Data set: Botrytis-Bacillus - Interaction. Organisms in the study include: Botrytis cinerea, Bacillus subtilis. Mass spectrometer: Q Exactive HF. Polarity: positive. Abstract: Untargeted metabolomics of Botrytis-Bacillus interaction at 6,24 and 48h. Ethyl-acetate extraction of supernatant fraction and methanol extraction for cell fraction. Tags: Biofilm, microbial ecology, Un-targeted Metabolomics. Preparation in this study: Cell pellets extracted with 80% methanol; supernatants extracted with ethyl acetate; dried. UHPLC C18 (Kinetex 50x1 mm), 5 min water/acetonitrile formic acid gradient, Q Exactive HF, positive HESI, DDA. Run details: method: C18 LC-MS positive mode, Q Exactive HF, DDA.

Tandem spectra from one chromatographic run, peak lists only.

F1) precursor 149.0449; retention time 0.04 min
DOMINANT (20-100%)	73.0473 75.0268 91.0580 93.0375 115.9700 121.0287 149.0445
INTERMEDIATE (5-20%)	54.0398 116.9663 138.9862

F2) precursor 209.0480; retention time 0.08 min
DOMINANT (20-100%)	143.9650 203.9384
INTERMEDIATE (5-20%)	50.9729 116.9438 124.8381 142.9660 185.9280

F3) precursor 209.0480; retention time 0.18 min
DOMINANT (20-100%)	185.9271 203.9382
INTERMEDIATE (5-20%)	209.0465

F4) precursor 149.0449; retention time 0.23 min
DOMINANT (20-100%)	73.0474 75.0268 91.0579 93.0373 115.9701 121.0286 149.0443
INTERMEDIATE (5-20%)	72.0822 85.0576 104.9567 116.9665 121.0392 121.0652

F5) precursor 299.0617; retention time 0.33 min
DOMINANT (20-100%)	299.0622
INTERMEDIATE (5-20%)	67.0196 91.0577 103.1344 171.0126 211.0092 223.9731 223.9963 281.0520 282.9977 283.0312 285.0279
MINOR (0-5%)	102.1347

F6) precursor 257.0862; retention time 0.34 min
DOMINANT (20-100%)	116.9664 142.9816 168.9976 171.0131 225.0600
INTERMEDIATE (5-20%)	80.9456 130.9816 153.0036 154.9817 156.9971 165.0436 166.9822 185.0284 203.0169 243.0703
MINOR (0-5%)	55.0549 87.9507 90.9969 139.9822 147.0329 185.0063 207.0487

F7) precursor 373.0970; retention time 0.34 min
DOMINANT (20-100%)	158.9769 213.0237
INTERMEDIATE (5-20%)	55.0549 91.0576 116.9660 142.9819 171.0129 182.9762 184.9911 200.9875 213.0025 222.9410 225.0597 248.9043
MINOR (0-5%)	346.4156

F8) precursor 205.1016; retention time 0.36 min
DOMINANT (20-100%)	97.0079 133.0440 151.0545
INTERMEDIATE (5-20%)	55.0550 132.9585 150.9689 187.0044
MINOR (0-5%)	56.9655 70.9583 78.9976 143.0149 147.0326 161.0255 165.0428

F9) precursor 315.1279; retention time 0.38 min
DOMINANT (20-100%)	116.9664 142.9818 168.9973 171.0132 225.0601 243.0706
INTERMEDIATE (5-20%)	153.0023 156.9974 199.0444 207.0496 283.1060
MINOR (0-5%)	80.9457 83.0862 98.9564 109.1013 139.9823 154.9815 166.9826 183.0128 223.0439 301.0604 315.1288

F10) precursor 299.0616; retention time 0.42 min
DOMINANT (20-100%)	283.0301 299.0616
INTERMEDIATE (5-20%)	59.0141 73.0474 91.0576 223.9765 224.0005 285.0287
MINOR (0-5%)	70.1016 71.8974 281.0526

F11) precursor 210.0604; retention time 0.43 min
DOMINANT (20-100%)	55.9351 130.9819 144.9975 185.0285
INTERMEDIATE (5-20%)	116.9663 156.9977 187.0444
MINOR (0-5%)	80.9457

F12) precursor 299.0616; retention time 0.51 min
DOMINANT (20-100%)	283.0278 299.0621
INTERMEDIATE (5-20%)	223.9772 223.9976 281.0504 285.0295
MINOR (0-5%)	60.0707 88.0642 133.8816 157.9633

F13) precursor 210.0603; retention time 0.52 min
DOMINANT (20-100%)	130.9818 144.9974 185.0287
INTERMEDIATE (5-20%)	55.9350 80.9457 116.9666 156.9978 166.9669 166.9821 187.0449 192.1013
MINOR (0-5%)	52.9736 55.9479

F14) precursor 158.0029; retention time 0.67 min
DOMINANT (20-100%)	97.0080 125.0026
INTERMEDIATE (5-20%)	78.9975 106.9922
MINOR (0-5%)	72.0813 113.0598 116.0709 148.0184

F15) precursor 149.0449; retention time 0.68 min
DOMINANT (20-100%)	73.0474 75.0267 91.0580 93.0373 121.0285 149.0448
INTERMEDIATE (5-20%)	121.0389 121.0653

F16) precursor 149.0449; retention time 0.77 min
DOMINANT (20-100%)	73.0473 75.0266 91.0580 93.0373 115.9704 121.0284 121.0388 149.0448
INTERMEDIATE (5-20%)	65.0394 79.9487 116.9659 138.9865

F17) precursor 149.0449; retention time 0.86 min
DOMINANT (20-100%)	73.0474 75.0268 91.0580 93.0372 115.9702 121.0284 149.0448
INTERMEDIATE (5-20%)	65.0393 79.9496 121.0391 138.9856

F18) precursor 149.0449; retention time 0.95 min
DOMINANT (20-100%)	73.0474 75.0267 91.0579 93.0372 121.0290 149.0446
INTERMEDIATE (5-20%)	65.0394 72.0061 115.9705 116.9662 121.0385 121.0645

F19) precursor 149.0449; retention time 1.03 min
DOMINANT (20-100%)	73.0472 75.0267 91.0578 93.0372 115.9701 121.0286 149.0445
INTERMEDIATE (5-20%)	62.9546 65.0393 116.9664 121.0387 121.0649

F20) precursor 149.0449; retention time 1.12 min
DOMINANT (20-100%)	73.0473 75.0268 91.0579 93.0371 115.9700 121.0285 149.0447
INTERMEDIATE (5-20%)	65.0392 121.0382 121.0651

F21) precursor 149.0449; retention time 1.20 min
DOMINANT (20-100%)	73.0475 91.0579 93.0373 115.9702 121.0286 149.0444
INTERMEDIATE (5-20%)	65.0391 75.0266 116.9662 131.0325 138.9868

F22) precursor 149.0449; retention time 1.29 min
DOMINANT (20-100%)	73.0472 91.0579 93.0374 121.0285 149.0447
INTERMEDIATE (5-20%)	75.0267 115.9702 116.9664 121.0653 131.0331 138.9859

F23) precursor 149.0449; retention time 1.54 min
DOMINANT (20-100%)	73.0473 91.0579 93.0375 115.9701 121.0287 149.0442
INTERMEDIATE (5-20%)	65.0392 75.0266 79.9489 86.0410 121.0648 138.9853

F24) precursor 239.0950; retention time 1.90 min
DOMINANT (20-100%)	55.0304 181.0764 211.0871 239.0916

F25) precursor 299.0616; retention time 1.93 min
DOMINANT (20-100%)	218.9045 283.0288 299.0613
INTERMEDIATE (5-20%)	267.1126 281.0532 285.0268
MINOR (0-5%)	153.9574 185.0688 273.7879

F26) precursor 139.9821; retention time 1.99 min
DOMINANT (20-100%)	80.9456 116.9662 139.9820
INTERMEDIATE (5-20%)	74.0968 98.9562
MINOR (0-5%)	134.9768

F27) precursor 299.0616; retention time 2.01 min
DOMINANT (20-100%)	218.9107 267.1116 299.0615
INTERMEDIATE (5-20%)	218.8839 223.0859 281.0523 283.0300 285.0289
MINOR (0-5%)	118.8707

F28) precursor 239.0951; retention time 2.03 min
DOMINANT (20-100%)	72.0214 118.9903 172.9923 181.0760 211.0879 239.0931

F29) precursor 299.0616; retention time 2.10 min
DOMINANT (20-100%)	218.8983 223.0868 267.1129 283.0296 299.0614
INTERMEDIATE (5-20%)	91.0576 185.0713 211.0862 249.1017 285.0283
MINOR (0-5%)	266.9979 281.0494

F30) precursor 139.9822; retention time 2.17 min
DOMINANT (20-100%)	80.9456 116.9662 139.9822
INTERMEDIATE (5-20%)	74.0969 98.9561
MINOR (0-5%)	95.0495
